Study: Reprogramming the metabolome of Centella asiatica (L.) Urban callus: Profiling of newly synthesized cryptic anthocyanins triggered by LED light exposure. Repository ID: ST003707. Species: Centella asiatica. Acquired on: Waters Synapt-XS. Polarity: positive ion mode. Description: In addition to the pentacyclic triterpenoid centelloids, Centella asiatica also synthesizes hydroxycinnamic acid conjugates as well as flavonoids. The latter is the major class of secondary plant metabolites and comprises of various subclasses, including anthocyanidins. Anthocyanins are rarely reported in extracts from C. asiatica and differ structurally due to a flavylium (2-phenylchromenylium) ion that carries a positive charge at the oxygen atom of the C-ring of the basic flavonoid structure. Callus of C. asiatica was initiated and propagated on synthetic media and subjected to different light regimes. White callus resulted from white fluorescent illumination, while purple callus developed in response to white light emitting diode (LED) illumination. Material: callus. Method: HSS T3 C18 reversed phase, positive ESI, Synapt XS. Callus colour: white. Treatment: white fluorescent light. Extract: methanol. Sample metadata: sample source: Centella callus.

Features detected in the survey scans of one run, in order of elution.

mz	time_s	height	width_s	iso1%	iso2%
182.998	4	2.8e2	9	-	-
158.972	8	8.6e2	34	-	-
158.014	8	3.4e2	23	-	-
174.142	11	2.4e2	10	-	-
280.116	11	4.0e2	5	-	-
186.970	11	2.4e2	9	-	-
199.192	14	2.5e2	3	-	-
224.144	19	3.8e2	11	-	-
279.177	19	2.5e2	8	-	-
191.008	19	2.4e2	9	-	-
280.116	20	4.3e2	17	-	-
187.140	21	3.1e2	8	-	-
182.999	21	2.7e2	11	-	-
194.131	22	2.7e2	13	-	-
186.970	24	2.6e2	8	-	-
224.142	28	3.4e2	4	-	-
158.014	31	3.4e2	13	-	-
224.145	32	3.5e2	9	-	-
224.142	32	3.5e2	3	-	-
171.163	32	3.6e2	5	-	-
187.140	33	2.4e2	13	-	-
182.998	33	2.4e2	7	-	-
174.139	36	3.0e2	3	-	-
171.160	37	3.3e2	5	-	-
280.115	38	3.9e2	3	-	-
411.980	40	2.4e2	1	-	-
154.047	40	4.6e2	6	-	-
356.006	40	3.7e2	2	-	-
330.004	40	2.9e2	2	-	-
553.958	40	2.9e2	3	-	-
416.947	40	2.4e2	1	-	-
238.040	40	2.4e2	1	-	-
237.038	40	6.0e2	5	-	-
219.000	40	5.1e2	5	-	-
328.008	40	4.7e2	3	-	-
138.037	40	3.6e2	5	-	-
337.991	40	2.9e2	3	-	-
186.039	40	2.6e2	2	-	-
440.967	40	6.8e2	5	-	-
379.022	40	3.4e2	4	-	-
179.069	40	2.8e2	4	-	-
553.944	40	2.4e2	3	-	-
373.984	40	3.1e2	5	-	-
427.979	40	2.7e2	2	-	-
309.996	41	7.2e2	4	-	-
329.005	41	2.7e2	3	-	-
327.969	41	2.7e2	2	-	-
597.933	41	2.6e2	2	-	-
424.986	41	7.6e2	3	-	-
209.047	41	4.2e2	1	-	-
254.959	41	6.1e2	2	-	-
304.986	41	4.5e2	3	-	-
397.000	41	4.4e2	5	-	-
143.114	41	3.7e2	2	-	-
171.057	41	2.8e2	5	-	-
442.967	41	2.7e2	3	-	-
172.005	41	2.6e2	5	-	-
310.989	41	2.5e2	2	-	-
170.061	41	2.3e2	5	-	-
169.058	42	8.2e2	5	-	-
325.975	42	6.8e2	5	-	-
171.018	42	6.5e2	5	-	-
354.968	42	3.5e2	4	-	-
306.979	42	3.1e2	3	-	-
485.930	42	3.1e2	4	-	-
412.980	42	3.0e2	3	-	-
599.924	42	2.9e2	5	-	-
304.173	42	2.7e2	3	-	-
326.974	42	2.7e2	5	-	-
441.962	42	7.3e2	4	43	-
396.002	42	4.8e2	5	-	-
354.974	42	3.9e2	3	-	-
299.025	42	3.8e2	2	-	-
372.988	42	3.7e2	2	-	-
355.972	42	3.5e2	4	-	-
261.988	42	3.1e2	4	-	-
467.961	42	3.0e2	3	-	-
597.944	42	3.0e2	2	-	-
427.966	42	2.7e2	3	-	-
251.178	42	2.7e2	5	-	-
213.034	42	4.2e2	6	-	-
243.977	42	3.8e2	5	-	-
614.917	42	2.4e2	3	-	-
312.975	42	2.4e2	3	-	-
447.459	43	3.2e2	3	-	-
442.904	43	3.1e2	3	44	-
261.992	43	2.9e2	3	-	-
458.885	43	2.5e2	2	-	-
188.189	43	2.5e2	3	-	-
483.940	43	7.8e2	5	-	-
455.944	43	4.6e2	3	-	-
390.465	43	3.7e2	3	54	-
500.930	43	3.5e2	2	-	-
557.910	43	2.7e2	2	-	-
416.948	43	2.6e2	1	-	-
597.928	43	2.3e2	2	-	-
426.950	43	8.5e2	1	27	-
270.936	43	7.7e2	3	-	-
250.957	43	7.4e2	3	-	-
276.008	43	6.1e2	5	-	-
144.007	43	6.0e2	6	-	-
198.951	43	5.9e2	4	-	-
403.943	43	5.4e2	3	-	-
209.053	43	5.1e2	1	-	-
259.953	43	4.6e2	1	-	-
613.902	43	4.1e2	2	48	54
556.918	43	4.1e2	2	47	-
372.983	43	3.7e2	6	-	-
455.451	43	3.2e2	2	-	-
515.896	43	2.9e2	3	-	-
558.905	43	2.4e2	3	-	-
572.879	43	2.4e2	3	-	-
232.944	43	8.7e2	3	-	-
484.942	43	4.7e2	2	-	-
299.026	43	3.8e2	2	-	-
355.967	43	3.4e2	2	-	-
333.470	43	3.1e2	2	-	-
540.943	43	2.8e2	2	-	-
491.930	43	2.6e2	2	-	-
391.460	43	2.4e2	2	59	-
112.986	44	5.5e2	3	-	-
304.982	44	4.3e2	2	-	-
485.939	44	3.4e2	5	-	-
613.918	44	2.9e2	3	-	-
298.991	44	2.9e2	3	-	-
346.929	44	2.8e2	3	-	-
458.891	44	2.6e2	2	-	-
517.927	44	2.3e2	2	-	-
270.940	44	8.8e2	3	-	-
254.957	44	8.0e2	2	-	-
426.968	44	7.6e2	2	-	-
140.971	44	6.6e2	5	-	-
300.985	44	3.6e2	2	-	-
195.045	44	3.5e2	4	-	-
556.905	44	3.1e2	3	-	-
500.915	44	2.6e2	1	-	-
569.926	44	2.6e2	4	-	-
143.110	44	3.0e2	2	-	-
320.963	44	2.4e2	4	-	-
243.113	44	7.2e2	2	-	-
259.088	44	6.9e2	1	-	-
277.103	44	6.0e2	1	-	-
368.101	44	5.4e2	1	-	-
224.068	44	2.9e2	1	-	-
323.952	44	2.5e2	1	-	-
365.036	45	6.0e2	1	-	-
265.096	45	6.0e2	1	-	-
297.050	45	5.0e2	1	-	-
349.060	45	4.8e2	1	-	-
288.943	45	3.3e2	2	-	-
411.043	45	2.9e2	1	-	-
307.973	45	2.7e2	1	-	-
146.176	45	8.4e2	5	-	-
304.917	45	7.5e2	1	-	-
336.868	45	5.7e2	2	-	-
433.033	45	4.8e2	1	-	-
388.885	45	4.6e2	1	-	-
178.072	45	3.5e2	3	-	-
252.900	45	5.0e2	1	-	-
198.117	45	2.4e2	3	-	-
292.215	45	3.9e2	2	-	-
371.239	45	2.9e2	2	-	-
472.851	45	2.4e2	1	-	-
348.843	46	6.2e2	1	-	-
174.900	46	2.7e2	1	-	-
198.880	46	2.6e2	1	-	-
364.818	46	7.8e2	1	-	-
214.857	46	7.6e2	1	-	-
280.849	46	7.5e2	1	-	-
102.062	46	5.5e2	4	-	-
296.826	46	4.4e2	1	-	-
448.787	46	4.1e2	1	-	-
388.876	46	2.4e2	1	-	-
216.031	46	7.0e2	3	-	-
190.176	46	6.1e2	3	-	-
196.061	46	3.0e2	4	-	-
380.790	46	2.9e2	2	-	-
194.047	46	8.0e2	3	-	-
387.034	46	7.6e2	3	-	-
410.879	46	6.7e2	3	-	-
526.792	46	6.6e2	1	-	-
360.860	46	4.7e2	3	-	-
303.066	46	4.4e2	3	-	-
512.824	46	4.0e2	2	-	-
336.971	46	3.5e2	2	-	-
638.935	46	2.9e2	2	-	-
622.960	46	2.9e2	2	-	-
654.905	46	2.5e2	1	-	-
494.845	46	5.7e2	2	-	-
326.909	46	5.3e2	2	-	-
471.001	46	4.3e2	3	-	-
486.971	46	4.1e2	3	-	-
578.814	46	4.0e2	2	-	-
478.869	46	3.7e2	2	-	-
223.040	46	3.1e2	3	-	-
299.998	46	2.7e2	2	-	-
192.924	46	2.6e2	3	-	-
242.943	47	8.9e2	3	-	-
510.821	47	8.8e2	2	-	-
418.984	47	6.8e2	2	-	-
208.899	47	5.5e2	2	-	-
374.837	47	5.0e2	3	-	-
237.073	47	4.8e2	3	-	-
532.764	47	4.5e2	2	-	-
444.828	47	4.2e2	3	-	-
260.919	47	3.9e2	2	-	-
428.853	47	3.8e2	2	-	-
528.797	47	3.5e2	3	-	-
594.791	47	3.4e2	2	-	-
554.969	47	3.2e2	2	-	-
344.884	47	3.0e2	3	-	-
542.768	47	2.9e2	2	-	-
600.761	47	2.9e2	2	-	-
600.740	47	2.7e2	2	-	-
409.200	47	2.7e2	2	-	-
337.012	47	2.7e2	2	-	-
662.780	47	2.6e2	2	-	-
348.850	47	8.7e2	1	-	-
526.798	47	6.9e2	3	-	-
208.901	47	5.6e2	2	-	-
380.802	47	4.6e2	2	-	-
516.783	47	4.5e2	3	-	-
458.804	47	4.4e2	2	-	-
246.199	47	3.6e2	3	-	-
450.786	47	3.3e2	2	-	-
366.828	47	3.0e2	2	-	-
158.933	47	2.9e2	2	-	-
145.155	47	2.8e2	6	-	-
610.759	47	2.5e2	2	-	-
387.210	47	2.5e2	3	-	-
122.933	47	7.6e2	3	-	-
332.872	47	3.3e2	1	-	-
584.781	47	3.2e2	2	-	-
339.212	47	2.8e2	3	-	-
294.872	47	2.6e2	3	-	-
460.798	47	2.4e2	2	-	-
434.815	47	2.4e2	2	-	-
326.864	47	2.3e2	1	-	-
252.052	47	5.2e2	3	-	-
198.891	47	3.7e2	1	-	-
500.811	47	2.7e2	1	-	-
532.750	48	3.0e2	3	-	-
500.799	48	2.7e2	3	-	-
584.761	48	2.4e2	3	-	-
518.771	48	2.7e2	3	-	-
181.975	48	7.5e2	1	-	-
306.971	48	5.9e2	1	-	-
208.988	48	4.1e2	1	-	-
225.002	49	8.7e2	2	-	-
407.042	49	6.8e2	1	-	-
296.941	49	3.7e2	1	-	-
358.948	49	2.8e2	1	-	-
151.059	49	2.4e2	1	-	-
191.054	49	6.9e2	1	-	-
391.068	49	6.6e2	1	-	-
208.016	49	5.6e2	1	-	-
252.036	49	4.5e2	1	-	-
261.945	49	3.3e2	1	-	-
342.975	49	2.8e2	1	-	-
286.978	49	4.0e2	2	-	-
152.042	49	3.6e2	1	-	-
198.099	49	8.8e2	1	-	-
296.088	49	4.0e2	2	-	-
271.002	49	2.6e2	1	-	-
309.080	49	7.0e2	2	-	-
215.035	49	5.0e2	2	-	-
184.086	49	4.6e2	2	-	-
439.175	49	4.4e2	2	-	-
130.058	49	3.9e2	1	-	-
651.296	49	3.4e2	1	-	-
266.143	49	3.0e2	1	-	-
252.992	49	2.9e2	1	-	-
173.105	50	6.1e2	3	-	-
251.057	50	6.0e2	1	-	-
258.129	50	5.3e2	2	-	-
279.068	50	4.2e2	1	-	-
608.289	50	3.8e2	1	-	-
293.106	50	2.6e2	1	-	-
249.055	50	6.8e2	2	-	-
307.065	50	4.7e2	1	-	-
233.080	50	4.6e2	1	-	-
244.099	50	3.1e2	1	-	-
209.118	50	6.3e2	2	-	-
411.117	50	3.9e2	2	-	-
462.215	51	8.9e2	2	18	-
255.117	51	4.3e2	2	-	-
272.106	51	3.5e2	2	-	-
253.091	51	2.5e2	3	-	-
652.273	51	2.5e2	4	-	-
388.209	51	4.4e2	4	-	-
162.087	51	3.7e2	2	-	-
258.164	51	6.9e2	3	-	-
504.229	51	6.2e2	2	35	-
343.153	52	4.7e2	2	-	-
689.256	52	4.1e2	2	38	-
706.234	52	3.0e2	2	-	-
271.100	52	5.8e2	4	-	-
307.126	52	3.0e2	3	-	-
247.100	52	2.8e2	3	-	-
684.313	52	2.7e2	2	-	-
867.308	52	3.7e2	2	43	28
638.293	52	2.5e2	2	-	-
163.071	52	3.6e2	4	-	-
307.119	52	2.6e2	2	-	-
491.218	52	4.1e2	4	36	-
190.156	52	3.1e2	2	-	-
337.184	53	6.0e2	1	-	-
343.150	53	4.4e2	2	-	-
168.077	53	2.8e2	2	-	-
244.146	53	2.4e2	2	-	-
448.199	53	8.8e2	5	-	-
224.129	53	5.7e2	2	-	-
180.100	53	3.6e2	4	-	-
417.186	53	3.6e2	2	-	-
373.203	53	3.1e2	4	-	-
232.144	53	2.4e2	2	-	-
188.142	53	3.4e2	2	-	-
441.134	53	3.0e2	2	-	-
484.199	53	3.0e2	1	-	-
256.117	53	2.9e2	1	-	-
697.268	53	2.7e2	3	66	-
330.115	53	7.5e2	2	-	-
525.193	53	4.9e2	3	37	-
256.147	53	3.4e2	1	-	-
373.196	53	3.2e2	3	-	-
697.289	53	2.7e2	2	-	-
286.171	54	6.2e2	3	-	-
489.230	54	3.9e2	3	-	-
262.077	54	3.7e2	3	-	-
418.185	54	3.6e2	2	-	-
276.139	54	3.3e2	1	-	-
228.160	54	3.1e2	2	-	-
702.310	54	2.6e2	4	-	-
354.134	54	8.3e2	2	25	-
525.209	54	8.2e2	2	48	-
301.135	54	7.6e2	2	-	-
696.278	54	5.9e2	1	61	-
704.270	54	5.2e2	2	69	-
335.116	54	3.8e2	2	-	-
281.089	54	3.8e2	1	-	-
288.225	54	3.0e2	1	-	-
466.091	54	3.0e2	2	-	-
704.781	54	2.8e2	2	-	-
158.105	54	2.8e2	1	-	-
704.753	54	2.7e2	3	-	-
198.113	54	2.6e2	3	-	-
513.156	54	5.1e2	2	-	-
482.063	54	4.8e2	2	-	-
246.161	54	4.7e2	3	-	-
148.108	54	2.6e2	4	-	-
276.069	54	4.5e2	3	-	-
411.124	54	3.8e2	2	-	-
232.082	54	2.4e2	2	-	-
278.129	54	2.4e2	1	-	-
156.088	54	8.3e2	3	-	-
436.170	54	6.6e2	2	-	-
513.162	54	6.2e2	2	-	-
321.141	54	5.0e2	2	-	-
247.062	54	4.8e2	1	-	-
279.116	54	3.8e2	4	-	-
397.152	54	3.4e2	1	-	-
352.100	54	3.3e2	2	-	-
180.096	54	3.1e2	2	-	-
379.089	54	3.0e2	3	-	-
492.130	54	2.6e2	1	-	-
492.150	54	2.4e2	1	-	-
350.159	55	5.5e2	2	-	-
288.126	55	3.7e2	1	-	-
455.190	55	2.6e2	2	-	-
307.113	55	5.4e2	2	-	-
220.130	55	3.4e2	2	-	-
348.166	55	3.0e2	2	-	-
321.080	55	7.9e2	2	-	-
217.096	55	7.2e2	3	-	-
307.104	55	6.1e2	2	-	-
194.061	55	5.5e2	2	-	-
271.090	55	4.1e2	2	-	-
118.094	55	3.7e2	1	-	-
245.094	55	2.8e2	2	-	-
291.084	55	2.6e2	2	-	-
426.188	55	2.5e2	2	-	-
197.062	55	6.4e2	2	-	-
328.148	55	4.9e2	2	28	-
300.140	55	4.8e2	2	-	-
406.170	55	4.5e2	2	-	-
189.142	55	4.5e2	3	-	-
330.102	55	3.7e2	2	-	-
193.050	55	3.6e2	2	-	-
245.135	55	3.0e2	3	-	-
302.156	55	3.0e2	1	-	-
244.151	55	3.0e2	3	-	-
320.171	55	2.8e2	2	-	-
451.145	55	2.7e2	2	-	-
446.173	55	2.6e2	3	-	-
375.137	55	2.6e2	2	-	-
228.111	55	2.4e2	1	-	-
322.134	56	7.9e2	2	-	-
418.167	56	7.2e2	1	25	-
243.008	56	6.5e2	2	-	-
188.111	56	6.2e2	2	-	-
